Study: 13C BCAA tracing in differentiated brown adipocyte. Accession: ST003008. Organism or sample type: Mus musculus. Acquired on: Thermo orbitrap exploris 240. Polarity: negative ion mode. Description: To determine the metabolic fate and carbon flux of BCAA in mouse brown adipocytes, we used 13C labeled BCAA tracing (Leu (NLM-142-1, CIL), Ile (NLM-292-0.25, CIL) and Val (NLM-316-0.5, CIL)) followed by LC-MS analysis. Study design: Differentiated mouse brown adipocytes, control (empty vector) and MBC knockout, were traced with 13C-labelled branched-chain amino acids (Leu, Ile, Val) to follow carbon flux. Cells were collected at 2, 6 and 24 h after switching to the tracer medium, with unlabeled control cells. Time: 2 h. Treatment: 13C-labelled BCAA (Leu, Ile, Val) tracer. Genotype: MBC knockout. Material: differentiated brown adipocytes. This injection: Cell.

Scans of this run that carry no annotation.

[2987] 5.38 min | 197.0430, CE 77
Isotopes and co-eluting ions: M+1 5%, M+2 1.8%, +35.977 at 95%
# > 50 %
61.9884
# 4–15 %
76.9701 / 178.9839
# ≤ 4 %
45.9935 / 126.0563

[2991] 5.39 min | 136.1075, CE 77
# > 50 %
136.1076
# ≤ 4 %
66.0098 / 108.0456

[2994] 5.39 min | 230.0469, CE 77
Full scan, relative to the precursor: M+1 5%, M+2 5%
# > 50 %
148.0439
# 4–15 %
100.0406 / 169.9950
# ≤ 4 %
59.0140 / 61.9886

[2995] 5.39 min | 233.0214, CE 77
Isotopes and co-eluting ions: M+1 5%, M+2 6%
# > 50 %
61.9884
# 4–15 %
97.0659
# ≤ 4 %
59.0139

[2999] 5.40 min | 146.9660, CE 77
# > 50 %
61.9884
# 4–15 %
46.9961

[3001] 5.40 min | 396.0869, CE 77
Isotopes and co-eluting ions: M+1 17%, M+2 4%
# > 50 %
61.9884

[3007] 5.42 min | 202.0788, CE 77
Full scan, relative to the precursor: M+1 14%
# > 50 %
59.0139
# 4–15 %
61.9884 / 159.0334
# ≤ 4 %
60.0173 / 61.0182 / 174.9930

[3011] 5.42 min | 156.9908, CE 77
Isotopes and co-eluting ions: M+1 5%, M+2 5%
# > 50 %
59.0139
# 15–50 %
112.9227

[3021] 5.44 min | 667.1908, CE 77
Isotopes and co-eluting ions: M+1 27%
# > 50 %
157.0776
# 15–50 %
81.8722 / 97.8811 / 98.0843 / 119.8548 / 130.0604 / 179.0357 / 293.9879

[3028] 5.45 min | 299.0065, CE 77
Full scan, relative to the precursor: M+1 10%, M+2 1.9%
# > 50 %
59.0139 / 217.0030
# 15–50 %
174.9925
# 4–15 %
61.9884
# ≤ 4 %
201.0257

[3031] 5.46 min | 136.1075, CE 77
# > 50 %
136.1076
# ≤ 4 %
66.0098 / 108.0457 / 109.9422

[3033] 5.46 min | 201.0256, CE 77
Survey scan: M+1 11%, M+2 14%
# > 50 %
59.0139
# 4–15 %
157.0356 / 201.0255

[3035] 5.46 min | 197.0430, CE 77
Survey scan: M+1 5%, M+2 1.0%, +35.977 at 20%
# > 50 %
61.9884
# 4–15 %
76.9702 / 154.9475 / 178.9836
# ≤ 4 %
45.9935

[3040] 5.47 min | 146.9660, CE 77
# > 50 %
61.9884

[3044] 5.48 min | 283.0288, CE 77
# > 50 %
59.0139 / 201.0255
# 15–50 %
61.9884
# 4–15 %
157.0355
# ≤ 4 %
135.9450

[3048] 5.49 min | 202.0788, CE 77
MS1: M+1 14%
# > 50 %
59.0139
# 4–15 %
61.9884 / 159.0333
# ≤ 4 %
121.0886

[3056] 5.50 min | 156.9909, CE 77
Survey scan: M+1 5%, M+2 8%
# > 50 %
59.0139
# 4–15 %
112.9225

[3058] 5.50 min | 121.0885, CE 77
# > 50 %
121.0886
# ≤ 4 %
61.9883 / 90.1081

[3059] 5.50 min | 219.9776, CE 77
# > 50 %
61.9884
# 4–15 %
59.0139

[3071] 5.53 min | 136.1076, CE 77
# > 50 %
136.1075
# ≤ 4 %
66.0098 / 108.0455 / 109.9421

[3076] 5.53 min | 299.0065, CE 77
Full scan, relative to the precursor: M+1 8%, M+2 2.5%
# > 50 %
59.0138 / 217.0030
# 15–50 %
174.9925
# 4–15 %
61.9885 / 201.0258

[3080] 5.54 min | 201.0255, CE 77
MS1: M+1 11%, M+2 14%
# > 50 %
59.0139
# 4–15 %
157.0356 / 201.0255

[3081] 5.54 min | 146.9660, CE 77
# > 50 %
61.9883
# ≤ 4 %
45.9935

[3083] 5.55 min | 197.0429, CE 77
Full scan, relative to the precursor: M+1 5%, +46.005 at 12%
# > 50 %
61.9884
# 4–15 %
126.0562 / 178.9840
# ≤ 4 %
55.0400 / 124.0074 / 151.0762

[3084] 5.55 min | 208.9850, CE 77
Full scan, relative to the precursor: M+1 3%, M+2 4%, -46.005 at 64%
# > 50 %
124.0074
# 15–50 %
61.9883 / 79.9574

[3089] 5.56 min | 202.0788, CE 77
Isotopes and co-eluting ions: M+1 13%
# > 50 %
59.0139
# 4–15 %
61.9884 / 159.0333 / 174.9933
# ≤ 4 %
127.9357

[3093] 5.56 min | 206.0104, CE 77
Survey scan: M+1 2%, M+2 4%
# > 50 %
124.0074
# 15–50 %
79.9574

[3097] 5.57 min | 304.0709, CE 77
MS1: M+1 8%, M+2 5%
# > 50 %
124.0074
# 15–50 %
79.9574

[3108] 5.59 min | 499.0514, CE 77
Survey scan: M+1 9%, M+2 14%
# > 50 %
124.0074
# 15–50 %
79.9574
# 4–15 %
249.0221

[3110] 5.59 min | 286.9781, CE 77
# > 50 %
124.0075
# 15–50 %
79.9574
# ≤ 4 %
166.0183
